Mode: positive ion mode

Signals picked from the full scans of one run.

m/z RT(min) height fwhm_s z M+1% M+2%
589.127 4.05 1.7e1 4 - - -
1694.385 4.06 5.5e1 3 - - -
592.098 4.06 5.5e1 4 - - -
1747.317 4.06 3.6e1 3 - - -
659.073 4.06 2.7e1 2 - - -
310.027 4.06 2.4e1 3 - - -
900.605 4.06 1.9e1 3 - - -
664.047 4.07 5.9e1 4 - - -
1151.252 4.07 5.4e1 4 - - -
330.540 4.07 3.0e1 3 - - -
548.136 4.08 7.6e1 3 - - -
1521.224 4.08 2.1e1 3 - - -
1294.166 4.09 2.8e1 2 - - -
481.971 4.10 2.0e1 3 - - -
112.952 4.10 1.3e1 2 - - -
593.129 4.11 1.2e1 3 - - -
471.081 4.12 3.8e1 3 - - -
151.035 4.13 4.6e1 2 - - -
481.081 4.13 2.7e1 2 - - -
1067.129 4.14 1.5e1 3 - - -
186.948 4.14 2.2e1 4 - - -
795.145 4.15 1.2e1 2 - - -
592.092 4.16 4.7e1 4 2 61 -
610.245 4.16 4.3e1 9 - - -
591.587 4.16 3.0e1 4 - - -
565.686 4.16 2.8e1 4 - - -
330.542 4.16 2.8e1 2 - - -
771.141 4.16 2.2e1 3 - - -
1183.191 4.17 6.8e1 4 - - -
665.053 4.17 2.8e1 4 - - -
331.547 4.17 1.8e1 2 - - -
1151.256 4.18 4.9e1 4 1 40 -
867.258 4.18 1.3e1 4 - - -
181.045 4.20 7.1e1 3 - - -
112.010 4.20 1.6e1 6 - - -
177.042 4.21 1.3e1 5 - - -
493.113 4.23 2.2e1 2 - - -
113.961 4.25 5.0e1 10 - - -
111.980 4.25 1.4e1 7 - - -
237.182 4.25 4.8e1 4 - - -
141.956 4.25 4.1e1 6 - - -
110.016 4.25 1.3e1 5 - - -
609.112 4.28 1.2e1 4 - - -
1190.301 4.29 1.7e1 3 - - -
1212.268 4.30 4.2e1 3 - - -
1245.204 4.30 3.5e1 3 - - -
1784.417 4.30 2.9e1 2 - - -
529.021 4.30 2.9e1 5 1 49 -
946.137 4.30 1.3e1 3 - - -
449.088 4.30 1.3e1 4 - - -
325.035 4.30 2.3e1 5 - - -
787.207 4.34 2.4e1 4 - - -
111.981 4.34 2.2e1 3 - - -
145.923 4.34 1.4e1 7 - - -
186.952 4.35 3.4e1 5 - - -
141.955 4.36 4.2e1 51 - - -
112.013 4.36 1.4e1 11 - - -
157.991 4.36 1.3e1 6 - - -
112.009 4.37 1.2e1 6 - - -
577.126 4.38 2.5e1 7 - - -
105.030 4.39 6.0e1 2 - - -
536.206 4.39 3.5e1 4 - - -
433.093 4.40 1.4e1 3 - - -
207.135 4.41 1.4e1 4 - - -
623.101 4.42 4.7e1 4 - - -
840.097 4.42 2.7e1 4 - - -
649.123 4.42 1.7e1 4 - - -
809.161 4.43 4.7e1 4 - - -
801.167 4.43 4.1e1 3 - - -
559.031 4.43 2.8e1 3 - - -
593.136 4.46 2.6e1 4 - - -
581.151 4.48 3.1e1 6 - - -
496.207 4.49 4.3e1 4 - - -
111.016 4.49 3.5e1 45 - - -
736.720 4.49 2.5e1 4 - - -
235.176 4.49 1.7e1 3 - - -
186.953 4.50 4.2e1 4 - - -
611.155 4.50 3.7e1 8 - - -
113.959 4.51 4.9e1 4 - - -
169.971 4.51 1.6e1 3 - - -
332.206 4.52 3.3e1 3 - - -
110.015 4.52 1.5e1 13 - - -
279.162 4.54 7.8e1 3 - - -
682.108 4.54 7.4e1 3 - - -
777.053 4.54 3.4e1 4 - - -
699.130 4.54 2.8e1 4 - - -
235.160 4.55 1.2e1 4 - - -
115.961 4.57 1.5e1 6 - - -
128.949 4.57 5.4e1 18 1 8 -
566.143 4.57 1.5e1 3 - - -
406.055 4.57 1.5e1 3 - - -
609.160 4.58 5.1e1 7 - - -
483.106 4.59 1.2e1 4 - - -
840.098 4.60 1.8e1 3 - - -
623.203 4.60 1.3e1 5 - - -
112.957 4.61 1.4e1 4 - - -
113.961 4.62 5.8e1 21 - - -
363.128 4.62 3.6e1 3 - - -
163.128 4.63 6.7e1 3 - - -
111.981 4.63 1.8e1 11 - - -
107.068 4.63 1.5e1 3 - - -
356.219 4.63 4.6e1 5 - - -
193.080 4.64 2.8e1 4 - - -
341.129 4.65 4.5e1 3 - - -
565.159 4.65 1.6e1 5 - - -
311.119 4.66 4.8e1 3 - - -
316.052 4.66 1.7e1 4 - - -
671.416 4.66 1.4e1 4 - - -
169.970 4.67 1.3e1 7 - - -
596.150 4.68 2.6e1 5 - - -
157.999 4.68 1.4e1 7 - - -
165.050 4.68 1.6e1 4 - - -
115.963 4.68 1.3e1 4 - - -
595.151 4.74 6.1e1 9 - - -
655.157 4.74 4.4e1 4 - - -
339.068 4.75 7.3e1 5 - - -
100.507 4.75 1.2e1 3 - - -
111.017 4.76 4.2e1 9 - - -
481.104 4.76 2.6e1 4 - - -
112.015 4.79 2.3e1 13 - - -
110.014 4.79 1.8e1 6 - - -
577.136 4.79 5.7e1 14 - - -
111.980 4.79 1.9e1 6 - - -
186.949 4.80 3.3e1 17 - - -
596.149 4.82 2.1e1 6 - - -
624.252 4.85 3.8e1 3 - - -
147.039 4.85 5.1e1 4 - - -
856.107 4.85 4.2e1 3 - - -
678.064 4.85 3.9e1 4 - - -
815.168 4.85 3.7e1 3 - - -
417.156 4.85 2.5e1 2 - - -
757.188 4.85 2.3e1 5 - - -
1654.314 4.85 2.0e1 3 - - -
114.970 4.85 1.3e1 13 - - -
177.047 4.86 7.7e1 6 - - -
805.188 4.86 7.3e1 5 - - -
800.195 4.86 3.1e1 5 - - -
209.148 4.86 2.2e1 3 - - -
806.998 4.86 1.4e1 4 - - -
1597.298 4.87 1.5e1 3 - - -
785.159 4.88 3.5e1 5 1 66 -
414.051 4.88 2.9e1 4 2 31 -
773.935 4.88 2.6e1 5 - - -
1563.373 4.88 1.5e1 3 - - -
914.082 4.88 1.5e1 3 - - -
649.059 4.89 3.4e1 4 - - -
624.262 4.90 4.1e1 8 - - -
648.055 4.90 3.9e1 4 - - -
596.156 4.90 2.0e1 4 - - -
147.044 4.90 1.4e1 4 - - -
946.263 4.90 1.4e1 4 - - -
110.016 4.92 1.6e1 9 - - -
111.981 4.93 1.6e1 3 - - -
595.143 4.94 6.4e1 5 - - -
175.138 4.94 1.2e1 4 - - -
207.060 4.96 5.4e1 3 - - -
314.272 4.96 2.3e1 3 - - -
100.505 4.96 1.3e1 27 - - -
581.146 4.96 4.2e1 3 - - -
567.159 4.96 3.6e1 5 - - -
355.109 4.96 2.1e1 4 - - -
157.992 4.96 1.4e1 6 - - -
143.957 4.96 1.2e1 9 - - -
182.184 4.97 4.8e1 4 - - -
273.158 4.97 2.3e1 3 - - -
154.984 4.99 1.6e1 2 - - -
741.160 4.99 1.2e1 4 - - -
700.169 5.00 5.0e1 3 - - -
111.015 5.01 4.7e1 24 - - -
534.195 5.01 1.4e1 4 - - -
110.010 5.01 1.3e1 7 - - -
671.155 5.01 3.4e1 6 - - -
578.136 5.02 3.0e1 4 - - -
624.270 5.02 2.9e1 5 - - -
569.295 5.03 5.5e1 3 2 59 -
186.949 5.03 3.9e1 8 - - -
209.144 5.03 3.3e1 3 - - -
565.132 5.04 5.6e1 4 - - -
595.154 5.04 5.4e1 4 - - -
625.241 5.04 2.7e1 3 - - -
371.183 5.04 2.4e1 3 - - -
540.230 5.05 1.7e1 3 - - -
145.928 5.06 1.3e1 6 - - -
831.165 5.08 1.6e1 2 - - -
447.166 5.11 7.4e1 3 - - -
787.185 5.14 5.8e1 2 - - -
596.152 5.14 4.3e1 3 - - -
191.136 5.14 3.6e1 3 - - -
209.153 5.14 2.3e1 3 - - -
110.013 5.14 1.7e1 12 - - -
169.977 5.14 1.3e1 4 - - -
639.176 5.17 5.1e1 4 - - -
594.248 5.17 2.6e1 3 - - -
550.229 5.17 1.4e1 4 - - -
115.961 5.18 2.0e1 4 - - -
799.143 5.18 6.2e1 4 - - -
145.924 5.19 1.2e1 6 - - -
128.949 5.20 5.4e1 25 - - -
477.271 5.20 3.6e1 3 - - -
111.979 5.20 2.4e1 9 - - -
503.177 5.20 1.8e1 3 - - -
186.952 5.21 4.2e1 10 - - -
114.964 5.22 1.5e1 5 - - -
141.956 5.23 4.3e1 8 - - -
105.031 5.24 4.6e1 3 - - -
891.148 5.26 5.2e1 4 - - -
843.135 5.26 1.5e1 3 - - -
128.950 5.27 5.0e1 5 - - -
550.237 5.27 2.5e1 7 - - -
130.963 5.28 6.4e1 71 - - -
858.170 5.28 2.1e1 5 - - -
844.146 5.29 1.4e1 3 - - -
757.169 5.29 7.1e1 3 - - -
525.108 5.29 5.3e1 5 - - -
590.053 5.29 3.6e1 2 - - -
588.057 5.30 6.6e1 4 - - -
592.033 5.30 6.0e1 4 1 43 -
1041.144 5.30 3.2e1 2 - - -
112.956 5.30 1.9e1 6 - - -
590.091 5.30 1.5e1 5 - - -
541.083 5.30 1.4e1 3 - - -
182.970 5.33 1.2e1 4 - - -
112.954 5.34 1.2e1 3 - - -
815.173 5.35 6.2e1 2 - - -
195.130 5.36 4.1e1 3 - - -
351.066 5.36 2.5e1 3 - - -
133.098 5.36 1.7e1 3 - - -
100.505 5.37 1.3e1 11 - - -
771.185 5.38 1.4e1 4 - - -
835.228 5.39 3.4e1 3 - - -
157.998 5.40 1.3e1 8 - - -
159.963 5.40 1.3e1 3 - - -
520.218 5.42 3.8e1 7 - - -
114.965 5.42 1.2e1 4 - - -
115.964 5.45 1.7e1 6 - - -
112.013 5.46 2.5e1 10 - - -
492.107 5.46 1.2e1 5 - - -
392.237 5.47 2.3e1 4 - - -
114.970 5.49 1.2e1 6 - - -
141.957 5.50 4.9e1 3 - - -
171.989 5.51 1.7e1 13 - - -
719.194 5.52 5.5e1 4 - - -
128.945 5.52 5.1e1 4 - - -
711.171 5.52 2.3e1 4 - - -
719.188 5.53 6.1e1 4 1 38 -
771.189 5.53 6.1e1 3 1 33 -
714.192 5.53 5.1e1 4 - - -
159.957 5.53 1.2e1 9 - - -
114.965 5.54 1.2e1 7 - - -
112.953 5.55 2.0e1 10 - - -
169.969 5.55 2.0e1 5 - - -
186.952 5.56 5.0e1 28 - - -
835.229 5.56 3.7e1 3 1 46 -
715.160 5.56 2.7e1 3 - - -
130.961 5.61 6.8e1 4 - - -
128.948 5.61 6.3e1 47 1 5 -
159.957 5.62 1.5e1 7 - - -
491.100 5.64 1.3e1 4 - - -
719.193 5.65 7.4e1 3 - - -
114.972 5.67 1.4e1 7 - - -
169.971 5.69 1.5e1 7 - - -
149.949 5.69 1.4e1 7 - - -
145.923 5.69 1.3e1 5 - - -
568.149 5.71 2.0e1 4 - - -
156.959 5.71 1.2e1 4 - - -
128.950 5.72 5.8e1 8 - - -
741.177 5.72 5.0e1 3 - - -
110.014 5.72 2.3e1 25 - - -
773.223 5.72 2.2e1 4 - - -
111.982 5.72 2.5e1 3 - - -
112.013 5.74 3.0e1 11 - - -
117.957 5.74 1.2e1 5 - - -
112.955 5.75 1.5e1 2 - - -
213.142 5.77 7.2e1 3 - - -
579.112 5.80 4.7e1 3 - - -
219.096 5.83 1.7e1 4 - - -
141.957 5.87 5.0e1 18 - - -
115.963 5.87 2.2e1 13 - - -
159.961 5.87 1.8e1 10 - - -
100.505 5.87 1.6e1 20 - - -
114.965 5.87 1.5e1 6 - - -
237.949 5.91 3.8e1 4 - - -
186.955 5.93 4.1e1 4 - - -
1462.105 5.94 4.6e1 6 - - -
145.925 5.96 1.8e1 6 - - -
156.965 5.96 1.3e1 6 - - -
687.179 5.97 2.4e1 2 - - -
154.992 6.00 2.0e1 3 - - -
171.988 6.00 1.7e1 15 - - -
112.955 6.01 1.6e1 8 - - -
112.011 6.02 3.3e1 12 - - -
110.015 6.03 2.1e1 10 - - -
158.003 6.03 1.4e1 8 - - -
807.324 6.05 2.2e1 4 - - -
433.231 6.05 1.5e1 3 - - -
353.081 6.05 1.2e1 5 - - -
111.979 6.06 3.0e1 7 - - -
169.973 6.06 1.8e1 5 - - -
143.960 6.06 1.2e1 13 - - -
775.189 6.07 3.5e1 4 1 34 -
141.953 6.08 4.8e1 4 - - -
659.185 6.08 4.7e1 5 - - -
660.171 6.09 1.3e1 4 - - -
139.984 6.10 1.4e1 11 - - -
527.140 6.10 1.4e1 4 - - -
171.991 6.11 1.8e1 4 - - -
671.175 6.11 1.5e1 3 - - -
629.126 6.12 2.6e1 3 - - -
689.188 6.13 6.2e1 6 - - -
100.506 6.15 1.8e1 4 - - -
156.960 6.18 1.6e1 7 - - -
258.886 6.18 1.4e1 7 - - -
115.962 6.20 1.8e1 3 - - -
342.304 6.21 5.4e1 3 - - -
141.956 6.22 4.2e1 6 - - -
141.956 6.24 5.1e1 18 - - -
159.959 6.24 1.4e1 4 - - -
115.076 6.25 1.6e1 2 - - -
117.958 6.25 1.3e1 4 - - -
100.504 6.26 1.3e1 8 - - -
169.972 6.27 1.8e1 9 - - -
112.014 6.27 2.8e1 8 - - -
145.923 6.27 1.3e1 3 - - -
509.137 6.27 1.2e1 4 - - -
689.185 6.28 3.6e1 4 - - -
399.180 6.31 4.5e1 3 - - -
481.311 6.32 4.6e1 4 - - -
431.126 6.32 4.5e1 4 - - -
394.236 6.32 1.6e1 4 - - -
145.932 6.33 2.4e1 3 - - -
111.983 6.34 2.2e1 13 - - -
478.137 6.36 3.3e1 3 - - -
447.204 6.37 3.7e1 3 - - -
100.505 6.38 2.2e1 10 - - -
115.964 6.38 1.9e1 4 - - -
156.965 6.39 1.8e1 6 - - -
159.957 6.39 1.4e1 6 - - -
171.986 6.40 1.2e1 6 - - -
169.974 6.43 2.2e1 6 - - -
149.949 6.43 1.6e1 5 - - -
195.132 6.44 2.2e1 5 - - -
112.954 6.44 1.6e1 11 - - -
114.965 6.44 1.4e1 5 - - -
186.950 6.45 4.4e1 9 - - -
729.170 6.45 1.9e1 4 - - -
114.970 6.46 1.5e1 7 - - -
269.130 6.49 2.4e1 2 - - -
111.978 6.49 3.1e1 18 - - -
111.514 6.50 1.1e1 7 - - -
139.982 6.51 1.3e1 3 - - -
143.954 6.53 1.3e1 4 - - -
157.998 6.54 1.8e1 9 - - -
100.509 6.54 1.6e1 2 - - -
805.305 6.54 1.5e1 5 - - -
117.934 6.54 1.4e1 8 - - -
115.963 6.55 2.2e1 10 - - -
145.927 6.55 1.9e1 12 - - -
159.966 6.57 2.0e1 4 - - -
186.951 6.58 5.0e1 4 - - -
100.507 6.58 1.8e1 8 - - -
154.990 6.59 1.9e1 5 - - -
315.223 6.61 2.2e1 3 - - -
800.277 6.61 2.0e1 4 - - -
764.397 6.62 2.0e1 4 - - -
111.982 6.65 3.3e1 9 - - -
110.012 6.65 2.4e1 5 - - -
157.994 6.67 1.2e1 3 - - -
114.966 6.70 1.4e1 9 - - -
145.930 6.72 1.5e1 6 - - -
110.015 6.76 3.1e1 47 - - -
111.515 6.76 1.2e1 4 - - -
130.963 6.76 7.7e1 87 - - -
141.952 6.76 4.4e1 5 - - -
114.969 6.76 1.4e1 8 - - -
117.931 6.76 1.4e1 9 - - -
258.872 6.76 1.3e1 6 - - -
100.507 6.78 1.6e1 6 - - -
285.163 6.79 2.5e1 4 - - -
139.984 6.84 2.0e1 5 - - -
128.950 6.86 6.7e1 10 - - -
186.952 6.86 6.0e1 17 - - -
111.979 6.87 2.9e1 4 - - -
154.986 6.87 1.8e1 5 - - -
141.956 6.89 5.8e1 27 - - -
258.881 6.90 1.3e1 4 - - -
157.997 6.90 1.3e1 4 - - -
114.966 6.92 2.3e1 7 - - -
115.962 6.93 2.3e1 12 - - -
145.932 6.93 1.8e1 3 - - -
415.141 6.95 1.8e1 5 - - -
182.969 6.96 2.1e1 4 - - -
128.947 6.98 5.6e1 4 - - -
186.951 6.98 5.3e1 7 - - -
557.149 6.98 2.0e1 3 - - -
599.288 6.99 4.6e1 3 - - -
114.970 6.99 1.3e1 10 - - -
112.949 7.00 1.4e1 5 - - -
115.962 7.01 2.5e1 2 - - -
111.980 7.02 2.9e1 11 - - -
159.960 7.02 2.0e1 6 - - -
